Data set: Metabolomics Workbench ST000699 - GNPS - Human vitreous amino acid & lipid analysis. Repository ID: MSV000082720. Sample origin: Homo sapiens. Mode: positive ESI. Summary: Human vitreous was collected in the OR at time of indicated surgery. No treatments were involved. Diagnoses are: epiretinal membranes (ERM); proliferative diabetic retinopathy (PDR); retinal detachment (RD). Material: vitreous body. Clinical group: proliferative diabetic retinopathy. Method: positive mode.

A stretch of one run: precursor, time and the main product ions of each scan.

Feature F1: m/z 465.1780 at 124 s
465.1782: 999 | 259.0148: 427 | 213.0539: 330 | 195.0445: 115 | 409.1217: 104 | 112.9995: 71 | 147.0209: 57 | 83.0508: 52 | 159.0201: 30 | 165.0290: 30 | 448.2288: 30 | 316.9238: 29 | 448.2458: 23 | 392.1653: 21

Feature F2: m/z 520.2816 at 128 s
503.2537: 999 | 447.1953: 494 | 433.1534: 324 | 313.1180: 193 | 377.0925: 103 | 283.1169: 70 | 335.1711: 65 | 171.1215: 54 | 257.0538: 47 | 489.2156: 26 | 129.0677: 20

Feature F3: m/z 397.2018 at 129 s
397.2058: 999 | 119.0864: 757 | 263.1237: 145 | 296.1973: 81 | 135.0810: 63 | 69.0337: 55 | 147.0792: 46 | 256.9614: 45 | 129.0557: 43 | 216.9424: 42 | 111.0409: 40 | 142.0774: 34 | 314.2118: 33 | 107.0836: 20

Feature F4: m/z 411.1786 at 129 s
133.0646: 999 | 411.1826: 903 | 304.6870: 109 | 310.1769: 73 | 243.1013: 65 | 286.8824: 35 | 202.9511: 30

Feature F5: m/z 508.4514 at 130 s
435.1583: 999 | 491.2233: 944 | 379.0969: 590 | 378.0953: 329 | 434.1567: 202 | 323.0339: 173 | 322.0328: 153 | 508.4541: 140 | 377.0907: 90 | 337.1837: 84 | 88.1125: 83 | 321.0293: 79 | 280.1228: 47 | 147.0218: 46

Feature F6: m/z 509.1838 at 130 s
509.1888: 999 | 492.2318: 170 | 436.1678: 150 | 453.1205: 128 | 379.0996: 103 | 223.0498: 94 | 435.1512: 91 | 380.0992: 81 | 321.0151: 54 | 468.1497: 49 | 323.0371: 48 | 324.0342: 41 | 279.1139: 38 | 448.9668: 32

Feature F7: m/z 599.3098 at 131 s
599.3099: 999 | 531.2734: 841 | 119.0840: 184 | 495.1603: 159 | 470.2268: 155 | 69.0466: 135 | 219.1731: 87 | 133.0650: 83 | 513.1602: 81 | 263.1304: 73 | 397.2042: 66 | 307.1176: 45 | 477.1428: 33 | 111.0889: 27

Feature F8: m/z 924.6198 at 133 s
394.3524: 999 | 377.3258: 561 | 195.1219: 277 | 924.6131: 122 | 531.2729: 49

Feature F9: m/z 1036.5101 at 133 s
531.2742: 999 | 548.3016: 402 | 1036.5117: 287 | 397.2007: 54 | 119.0862: 34 | 411.1790: 25 | 263.1260: 21

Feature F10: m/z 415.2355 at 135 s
295.1942: 999 | 313.2040: 328 | 355.2188: 214 | 373.2259: 66 | 119.0850: 50 | 296.1996: 38 | 331.2160: 26 | 415.2391: 23

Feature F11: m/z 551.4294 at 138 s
534.2880: 999 | 295.1960: 575 | 551.4294: 475 | 119.0857: 318 | 313.2051: 184 | 120.0886: 155 | 237.1644: 98 | 238.1656: 93 | 310.1324: 77 | 133.0658: 67 | 309.1298: 64 | 414.1949: 60 | 280.1260: 54 | 478.1858: 54

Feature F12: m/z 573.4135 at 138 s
573.4170: 999 | 453.1855: 881 | 471.1952: 364 | 384.3173: 175 | 355.2814: 72 | 469.1302: 62 | 383.3202: 49 | 411.3475: 46 | 491.1613: 36 | 412.3487: 34 | 356.2860: 33 | 513.2177: 31 | 513.2423: 29 | 120.0919: 28

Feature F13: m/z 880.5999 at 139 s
531.2703: 999 | 548.3028: 332 | 880.5882: 219 | 350.3339: 193 | 333.3003: 175 | 151.0961: 101 | 119.0849: 68 | 397.1967: 53 | 411.1813: 49 | 732.4899: 35 | 235.1472: 35 | 548.3374: 21

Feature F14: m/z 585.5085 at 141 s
372.2321: 999 | 371.2286: 813 | 133.0860: 305 | 568.4517: 207 | 89.0606: 193 | 177.1127: 157 | 134.0894: 85 | 178.1165: 64 | 221.1383: 48 | 327.2030: 48 | 328.2065: 38 | 283.1756: 35 | 90.0643: 34

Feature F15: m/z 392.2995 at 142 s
149.0228: 999 | 150.0263: 502 | 167.0350: 169 | 279.1539: 61 | 168.0382: 58 | 280.1595: 56 | 310.1714: 38 | 271.9350: 38 | 114.1361: 30 | 336.3205: 25 | 121.0319: 22

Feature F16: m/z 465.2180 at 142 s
331.1450: 999 | 235.1467: 878 | 220.1251: 409 | 237.1653: 228 | 465.2113: 167 | 223.1469: 162 | 281.1064: 116 | 225.0655: 99 | 119.0855: 72 | 342.8432: 72 | 197.0701: 71 | 251.1447: 68 | 313.1323: 64 | 299.1206: 62

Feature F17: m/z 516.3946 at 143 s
355.2838: 999 | 327.2526: 545 | 127.1109: 68 | 155.1423: 38 | 57.0730: 23

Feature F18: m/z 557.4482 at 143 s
487.1647: 999 | 540.1833: 535 | 496.9482: 425 | 88.1148: 380 | 372.0963: 322 | 332.9261: 304 | 59.0634: 268 | 119.0860: 251 | 378.0875: 201 | 421.2036: 196 | 413.2672: 194 | 540.4381: 166 | 437.2167: 149 | 540.2790: 111

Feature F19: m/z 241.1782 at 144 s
98.9763: 999 | 140.0017: 527 | 158.9978: 333 | 180.9788: 179 | 177.0096: 170 | 200.0247: 148 | 159.0347: 132 | 116.9881: 125 | 139.1105: 120 | 196.9634: 97 | 200.0544: 65 | 121.1014: 58 | 185.1142: 40 | 158.0129: 37

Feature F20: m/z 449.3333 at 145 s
59.0628: 999 | 449.3384: 917 | 238.9533: 92 | 344.9481: 90 | 389.0619: 46 | 238.8865: 36 | 300.9547: 33 | 59.0867: 31 | 212.9789: 25

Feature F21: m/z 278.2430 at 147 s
278.2455: 999 | 158.0121: 840 | 98.9760: 399 | 176.0239: 137 | 218.0313: 118 | 218.0806: 52 | 116.9866: 46 | 218.0697: 35 | 261.2408: 18 | 104.9924: 17

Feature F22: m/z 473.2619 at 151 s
413.2701: 999 | 59.0631: 949 | 414.2709: 635 | 354.2314: 375 | 278.9465: 355 | 413.2385: 257 | 315.2253: 248 | 412.8807: 216 | 313.2052: 212 | 369.2303: 204 | 413.2205: 189 | 309.1984: 187 | 301.8576: 185 | 414.2905: 108

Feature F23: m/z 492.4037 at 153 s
419.2354: 999 | 102.1287: 860 | 475.2950: 741 | 363.1744: 623 | 307.1124: 471 | 492.4010: 332 | 251.0466: 301 | 475.3191: 153 | 325.2159: 151 | 269.1557: 118 | 391.2060: 71 | 474.3282: 52 | 457.3708: 51 | 411.0786: 49

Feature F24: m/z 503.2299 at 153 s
377.0901: 999 | 433.1566: 771 | 396.9770: 328 | 241.0640: 256 | 294.8767: 212 | 147.0184: 150 | 321.0299: 74 | 117.0294: 45

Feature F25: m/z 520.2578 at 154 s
503.2318: 999 | 377.0925: 943 | 433.1593: 493 | 321.0274: 457 | 520.2559: 291 | 147.0220: 70 | 347.0731: 32 | 271.2041: 28 | 244.9969: 27

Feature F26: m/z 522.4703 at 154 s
522.4742: 999 | 88.1128: 668 | 449.1318: 607 | 356.2866: 224 | 505.2341: 139 | 355.2855: 116 | 349.2259: 115 | 505.2626: 69 | 379.0962: 60 | 378.1007: 60 | 328.2607: 56 | 321.0388: 55 | 435.1620: 32

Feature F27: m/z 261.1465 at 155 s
98.9749: 999 | 159.9995: 582 | 158.9937: 423 | 159.0352: 391 | 99.9789: 365 | 140.0009: 227 | 140.9991: 205 | 226.1814: 178 | 116.9867: 160 | 142.0367: 141 | 178.0128: 118 | 160.0324: 112 | 135.0067: 103 | 141.0099: 103

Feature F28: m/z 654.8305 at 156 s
637.3047: 999 | 581.2426: 754 | 525.1811: 227 | 638.3114: 157 | 337.0237: 74 | 393.0866: 70 | 582.2472: 50 | 469.1173: 42

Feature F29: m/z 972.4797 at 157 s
637.3044: 999 | 654.3311: 279 | 972.4830: 189 | 581.2414: 136

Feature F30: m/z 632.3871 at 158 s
632.3876: 999 | 102.1276: 408 | 433.2093: 117 | 533.3017: 87 | 357.0685: 71 | 195.0785: 66 | 133.0940: 54 | 615.3585: 47 | 100.1150: 38 | 101.1357: 19

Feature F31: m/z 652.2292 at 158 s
635.2882: 999 | 637.3010: 93 | 644.3160: 78 | 643.3115: 47 | 429.2381: 38 | 635.2580: 31

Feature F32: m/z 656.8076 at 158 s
639.3125: 999 | 583.2494: 424 | 637.3041: 317 | 581.2415: 107 | 582.2458: 100 | 527.1854: 94 | 656.8080: 77 | 526.1837: 45 | 654.3314: 37 | 525.1752: 32 | 638.3109: 29 | 394.0917: 20 | 337.0249: 20

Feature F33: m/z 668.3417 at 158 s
668.3474: 999 | 637.3041: 829 | 581.2452: 530 | 525.1797: 103 | 651.2798: 81 | 661.3090: 48 | 660.2769: 38 | 393.0780: 37 | 539.1813: 35 | 659.2711: 29 | 637.3652: 28 | 581.2806: 27 | 469.1187: 24

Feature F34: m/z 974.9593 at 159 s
637.3040: 999 | 659.2863: 695 | 974.9596: 614 | 654.3300: 172 | 581.2432: 132 | 638.3067: 127 | 639.3118: 103 | 640.3170: 51 | 655.3379: 37 | 966.4417: 31 | 583.2430: 21 | 582.2420: 21

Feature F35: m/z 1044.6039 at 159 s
637.3041: 999 | 654.3303: 415 | 1044.6058: 178 | 408.3685: 121 | 581.2417: 73 | 391.2836: 68 | 391.3414: 64 | 195.1227: 30 | 974.9387: 23

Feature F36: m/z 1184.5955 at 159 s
531.2735: 999 | 1184.5975: 406 | 548.2982: 116 | 397.2016: 50 | 637.3043: 49 | 411.1788: 24 | 119.0856: 23

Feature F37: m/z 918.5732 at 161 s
637.3052: 999 | 918.5767: 718 | 581.2427: 251 | 282.2792: 34 | 525.1797: 33 | 531.2729: 32

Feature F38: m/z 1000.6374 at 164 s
364.3427: 999 | 347.3172: 428 | 1000.6360: 408 | 151.0964: 281

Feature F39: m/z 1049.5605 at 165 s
1049.5623: 999 | 413.2646: 600 | 659.2892: 550 | 533.2852: 36 | 413.3342: 26 | 413.3233: 14 | 413.3011: 13 | 659.2490: 13 | 301.1429: 12

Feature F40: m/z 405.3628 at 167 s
405.3657: 999 | 59.0627: 698 | 212.9338: 105 | 238.9139: 103 | 256.9250: 64 | 319.2885: 57 | 370.2646: 56 | 256.9653: 51 | 194.9268: 44 | 388.1935: 42 | 149.0233: 26 | 262.9847: 17 | 102.1264: 16 | 222.8818: 16

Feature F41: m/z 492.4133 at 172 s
102.1279: 999 | 475.2961: 376 | 363.1720: 298 | 419.2305: 179 | 307.1089: 116 | 251.0461: 101 | 325.2176: 33 | 60.0833: 25 | 411.0878: 21

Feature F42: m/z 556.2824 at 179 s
539.2567: 999 | 373.0999: 386 | 357.0671: 216 | 159.0800: 184 | 371.0987: 130 | 483.1953: 96 | 223.0611: 88 | 355.0702: 87 | 283.0512: 74 | 356.0722: 64 | 225.0621: 63 | 521.1358: 52 | 175.0156: 51 | 266.9985: 50

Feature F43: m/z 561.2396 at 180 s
561.2370: 999 | 113.0964: 177 | 171.1447: 35 | 392.9925: 22 | 378.8502: 22 | 531.3088: 17 | 501.1215: 17 | 350.9106: 14 | 505.1404: 8 | 436.8741: 8 | 360.0683: 7

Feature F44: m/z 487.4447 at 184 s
102.1278: 999 | 487.4457: 356 | 326.2330: 79

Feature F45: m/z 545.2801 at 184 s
435.1696: 999 | 228.9994: 441 | 356.2856: 231 | 379.1086: 212 | 355.2866: 185 | 183.0435: 143 | 384.3195: 135 | 165.0320: 65 | 383.3248: 64 | 327.2534: 52 | 420.8024: 45 | 417.1537: 44 | 57.0735: 33 | 120.0446: 32

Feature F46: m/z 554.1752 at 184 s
371.1023: 999 | 355.0697: 721 | 223.0627: 327 | 266.9992: 322 | 554.1697: 271 | 281.0498: 268 | 420.1842: 127 | 297.0775: 95 | 285.0098: 93 | 207.0338: 79 | 419.1725: 79 | 341.0128: 46 | 552.4567: 39 | 537.1628: 38

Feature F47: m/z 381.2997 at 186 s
381.2972: 999 | 363.3435: 112 | 260.9589: 111 | 172.9452: 76 | 298.9528: 51 | 216.9336: 51 | 200.9695: 46 | 214.9540: 43 | 323.0033: 35 | 274.9409: 33 | 256.9314: 31 | 232.9965: 30 | 214.9917: 29 | 339.9781: 27

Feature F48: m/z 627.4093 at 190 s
219.1745: 999 | 627.3999: 769 | 567.2077: 180 | 219.1938: 168 | 567.2308: 144 | 59.0630: 139 | 283.1454: 102 | 343.2157: 84 | 283.0991: 76 | 59.0696: 62 | 523.1887: 35

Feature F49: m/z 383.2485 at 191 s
323.2253: 999 | 341.2372: 400 | 383.2540: 243 | 324.2347: 40

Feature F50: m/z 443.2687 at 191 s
323.2245: 999 | 341.2339: 429 | 309.2087: 419 | 443.2646: 343 | 383.2492: 305 | 327.2221: 172 | 401.2563: 112 | 324.2268: 32 | 98.9782: 27 | 308.2308: 27 | 359.2453: 25

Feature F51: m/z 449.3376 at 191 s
59.0632: 999 | 367.2819: 721 | 449.3327: 626 | 389.2615: 212 | 407.2624: 89 | 315.2281: 80 | 104.9936: 58 | 325.2467: 57 | 307.2515: 38 | 137.0166: 24

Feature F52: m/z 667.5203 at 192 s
667.5129: 999 | 323.2225: 515 | 607.4941: 373 | 309.2098: 184 | 341.2365: 150 | 383.2477: 80 | 327.2206: 59 | 625.5075: 47 | 359.2460: 29 | 367.2804: 23 | 415.2828: 20 | 383.2296: 11

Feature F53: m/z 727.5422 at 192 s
667.5157: 999 | 443.2668: 235 | 607.4950: 156 | 323.2249: 122 | 309.2092: 110 | 727.5361: 93 | 383.2473: 86 | 327.2193: 47 | 341.2360: 42 | 685.5216: 36

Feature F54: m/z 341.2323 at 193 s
323.2274: 999 | 265.0585: 36 | 211.0937: 32 | 229.0477: 27 | 228.0939: 27

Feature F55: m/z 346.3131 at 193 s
328.2953: 999 | 254.2578: 222 | 272.2685: 98 | 71.0870: 76 | 329.0111: 75 | 95.0877: 68 | 57.0719: 63 | 253.2525: 49 | 82.0739: 42 | 110.1127: 38 | 271.2609: 34 | 97.1037: 31 | 166.1690: 30 | 272.2981: 26

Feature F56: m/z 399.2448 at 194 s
399.2467: 999 | 299.1598: 500 | 341.2032: 467 | 199.0747: 357 | 304.9258: 294 | 155.0564: 157 | 143.0086: 151 | 57.0797: 127 | 98.9931: 84 | 359.2042: 80 | 358.2419: 80 | 169.0435: 55 | 101.0944: 42

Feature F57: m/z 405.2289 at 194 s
405.2301: 999 | 323.2260: 448 | 341.2382: 284 | 364.2526: 100 | 237.2341: 20 | 79.0734: 17 | 363.2169: 12 | 83.0884: 12 | 243.1518: 10 | 230.1886: 10

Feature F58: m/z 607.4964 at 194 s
323.2266: 999 | 607.4963: 771 | 341.2372: 275 | 359.2470: 62 | 219.1728: 52 | 217.1098: 40 | 262.9854: 36

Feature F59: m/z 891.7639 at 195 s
607.4941: 999 | 323.2240: 500 | 891.7646: 385 | 341.2377: 192 | 625.4935: 127 | 625.5258: 103 | 805.5175: 69 | 787.4979: 68 | 873.5333: 57 | 581.2576: 47 | 329.2405: 35 | 547.3244: 34 | 359.2497: 27

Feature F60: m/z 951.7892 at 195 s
667.5184: 999 | 951.7895: 260 | 891.7708: 150 | 607.4981: 137 | 685.5317: 57 | 323.2254: 49 | 309.2066: 24

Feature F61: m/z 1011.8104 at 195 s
667.5186: 999 | 1011.8101: 771 | 951.7921: 205 | 727.5463: 116 | 951.6935: 75 | 727.4521: 54 | 309.2110: 49 | 726.4521: 30 | 685.5211: 30 | 635.4843: 23 | 951.7247: 21

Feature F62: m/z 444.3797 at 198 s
444.3796: 999 | 59.0634: 893 | 324.2299: 202 | 384.2497: 60 | 342.2399: 59 | 323.2251: 57 | 310.2142: 28 | 341.2359: 21

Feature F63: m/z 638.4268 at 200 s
638.4274: 999 | 59.0629: 266 | 582.2883: 56 | 354.1930: 42 | 526.2105: 39 | 353.1865: 29 | 582.2513: 22 | 621.3087: 17 | 165.0278: 12 | 297.1286: 11 | 470.1504: 9 | 297.1140: 9 | 578.1884: 8 | 621.3327: 7

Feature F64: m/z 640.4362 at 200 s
640.4342: 999 | 250.1815: 567 | 596.1389: 161 | 59.0648: 135 | 203.1878: 121 | 584.2756: 114 | 536.1747: 109 | 578.2223: 91 | 109.0838: 89 | 473.3261: 82 | 542.2475: 66 | 413.2630: 58 | 233.1460: 43 | 60.0636: 22

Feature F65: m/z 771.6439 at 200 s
413.2646: 999 | 711.4719: 173 | 771.6385: 161 | 754.3864: 115 | 711.5007: 99 | 754.4089: 95 | 244.2065: 76 | 698.3240: 55 | 698.3688: 55 | 413.2907: 38 | 163.1498: 27 | 95.0840: 20

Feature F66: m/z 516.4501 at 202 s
355.2840: 999 | 327.2526: 603 | 127.1114: 68 | 155.1426: 31 | 57.0728: 22

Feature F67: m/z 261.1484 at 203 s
98.9754: 999 | 141.0049: 299 | 158.9969: 214 | 140.0008: 172 | 159.9987: 159 | 201.0638: 140 | 201.0253: 132 | 180.9822: 115 | 99.9767: 109 | 261.1512: 83 | 116.9863: 74 | 160.0317: 65 | 159.0307: 65 | 54.9886: 63

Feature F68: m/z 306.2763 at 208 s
306.2767: 999 | 113.0599: 155 | 219.1737: 105 | 289.1333: 80 | 289.2701: 80 | 171.1366: 49 | 247.0135: 45 | 88.1113: 22 | 88.1187: 18

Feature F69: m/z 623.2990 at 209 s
623.2971: 999 | 59.0621: 139 | 582.2949: 119 | 414.9985: 38 | 489.1788: 27 | 128.9558: 21 | 560.8694: 15

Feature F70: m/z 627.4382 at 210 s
627.4380: 999 | 523.1963: 132 | 505.1727: 97 | 437.1799: 60 | 59.0620: 26 | 413.2608: 15

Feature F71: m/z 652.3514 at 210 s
652.3489: 999 | 88.1135: 223 | 573.3672: 40 | 565.2499: 30 | 263.1704: 27 | 261.1109: 27 | 635.3721: 10 | 592.3438: 10 | 413.2780: 8

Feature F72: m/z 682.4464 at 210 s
531.2681: 999 | 665.3524: 544 | 608.2695: 482 | 665.3294: 363 | 665.3876: 302 | 279.1296: 235 | 435.2668: 196 | 397.2107: 187 | 665.4393: 181 | 119.0869: 179 | 608.2917: 173 | 237.1603: 132 | 665.3079: 121 | 59.0668: 54

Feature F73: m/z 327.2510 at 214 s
310.3099: 999 | 327.2531: 172 | 293.2837: 123 | 275.2729: 72 | 57.0724: 34 | 69.0718: 32 | 215.0265: 28 | 149.1314: 24 | 83.0854: 23 | 95.0854: 21 | 127.1120: 21 | 55.0562: 20

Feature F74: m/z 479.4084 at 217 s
88.1131: 999 | 89.1163: 232 | 413.2675: 48 | 149.0245: 36 | 355.0789: 30 | 279.1581: 26

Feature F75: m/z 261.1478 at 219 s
98.9758: 999 | 158.9973: 321 | 99.9791: 221 | 201.0279: 221 | 160.0025: 216 | 160.0372: 210 | 159.0333: 200 | 140.0016: 163 | 141.0025: 130 | 201.0672: 115 | 178.0135: 90 | 116.9889: 87 | 177.0467: 83 | 141.0306: 58

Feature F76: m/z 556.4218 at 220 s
556.4227: 999 | 177.0896: 618 | 539.2905: 133 | 405.2096: 101 | 371.2079: 85 | 373.1057: 54 | 119.0875: 51 | 539.3889: 47 | 133.0659: 44 | 185.0984: 36 | 414.2765: 30 | 539.3244: 30 | 539.2574: 24 | 133.0858: 21

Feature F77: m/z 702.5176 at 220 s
702.5170: 999 | 177.0899: 213 | 391.2830: 105 | 312.3308: 46 | 605.4128: 26 | 596.1523: 26 | 503.3062: 24 | 685.4381: 21 | 149.0179: 15 | 133.0644: 15 | 149.0273: 14 | 312.2622: 14 | 311.1085: 14 | 605.4441: 13

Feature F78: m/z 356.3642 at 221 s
59.0628: 999 | 249.1857: 280 | 339.3198: 193 | 161.0960: 176 | 253.1351: 102 | 339.3372: 98 | 298.3197: 81 | 88.1162: 72 | 176.1255: 68 | 177.0930: 51 | 338.3488: 47 | 57.0733: 47 | 338.2652: 35 | 321.2844: 34

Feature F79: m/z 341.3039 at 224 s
341.3008: 999 | 228.0992: 288 | 98.9804: 190 | 158.9966: 172 | 160.9942: 138 | 229.0434: 124 | 86.0690: 51 | 323.2252: 49 | 214.9560: 40 | 59.0619: 31

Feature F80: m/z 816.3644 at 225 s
665.2625: 999 | 816.3618: 622 | 799.3298: 400 | 781.3224: 224 | 133.0639: 151 | 515.1917: 59 | 249.1089: 30 | 459.0976: 29 | 781.3677: 22 | 417.1591: 20

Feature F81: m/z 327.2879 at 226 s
310.3123: 999 | 215.0296: 224 | 57.0727: 211 | 153.0697: 131 | 309.2814: 115 | 152.0605: 108 | 251.0009: 92 | 293.2840: 75 | 151.0530: 71 | 109.1005: 68 | 228.0879: 66 | 215.0661: 64 | 71.0870: 61 | 309.0672: 51

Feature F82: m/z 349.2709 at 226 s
349.2718: 999 | 286.9425: 52 | 149.0204: 37 | 70.0402: 34 | 332.2892: 28 | 187.9990: 14

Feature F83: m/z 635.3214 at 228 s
635.3291: 999 | 579.2728: 190 | 523.2076: 130 | 467.1407: 128 | 523.1943: 124 | 271.2127: 122 | 241.1986: 92 | 440.9498: 62 | 173.1523: 58 | 219.1764: 55 | 215.1510: 54 | 305.0361: 52 | 579.2520: 39 | 163.1070: 28

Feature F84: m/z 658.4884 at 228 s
658.4909: 999 | 177.0906: 238 | 459.2683: 52 | 537.8818: 30 | 641.4258: 17 | 268.1989: 14 | 133.0651: 13 | 391.2819: 13 | 133.0914: 13 | 537.3373: 10

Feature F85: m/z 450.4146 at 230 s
59.0623: 999 | 347.3185: 239 | 60.0659: 111 | 450.4140: 102 | 433.3841: 90 | 341.0528: 43 | 151.0939: 37 | 133.0857: 30 | 88.1125: 27 | 285.2800: 25 | 391.2910: 25 | 149.0205: 23 | 329.3062: 23

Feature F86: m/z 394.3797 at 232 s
59.0629: 999 | 394.3768: 586 | 151.0276: 429 | 195.1230: 253 | 149.0217: 219 | 150.0272: 202 | 377.3224: 175 | 152.0311: 94 | 169.0406: 72 | 168.0344: 60 | 282.1694: 58 | 89.0604: 52 | 264.1617: 30 | 289.9888: 25

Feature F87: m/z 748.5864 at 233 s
413.2647: 999 | 748.5755: 239 | 358.3065: 134 | 731.2407: 82 | 341.0896: 43 | 301.1377: 30 | 391.2819: 29 | 358.3691: 23

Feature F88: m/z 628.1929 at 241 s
355.0694: 999 | 371.1011: 989 | 628.1948: 606 | 445.1192: 314 | 223.0637: 288 | 281.0509: 217 | 429.0879: 188 | 341.0192: 188 | 266.9993: 170 | 297.0807: 109 | 593.1511: 80 | 611.1653: 64 | 611.2948: 59 | 285.0069: 45

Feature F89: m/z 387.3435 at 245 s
327.0774: 999 | 369.3438: 821 | 370.3237: 561 | 266.9789: 545 | 222.9601: 373 | 85.0666: 336 | 237.0964: 321 | 298.9781: 288 | 59.0643: 280 | 370.1376: 241 | 346.3083: 233 | 327.1709: 226 | 282.9403: 210 | 98.9744: 166

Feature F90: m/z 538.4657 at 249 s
538.4691: 999 | 435.3685: 314 | 239.1487: 250 | 197.2250: 122 | 489.4086: 119 | 221.1358: 108 | 87.0812: 103 | 489.4335: 102 | 497.2899: 99 | 521.1362: 87 | 283.0471: 80 | 521.1721: 76 | 281.0502: 74 | 299.0617: 71

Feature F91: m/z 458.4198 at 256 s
88.1137: 999 | 398.3054: 507 | 398.2904: 468 | 357.2752: 326 | 416.3105: 186 | 315.1838: 116 | 441.2792: 109 | 283.0865: 88 | 283.2574: 88 | 161.1344: 83 | 346.9470: 73 | 338.9675: 72 | 324.2216: 70 | 180.9837: 70
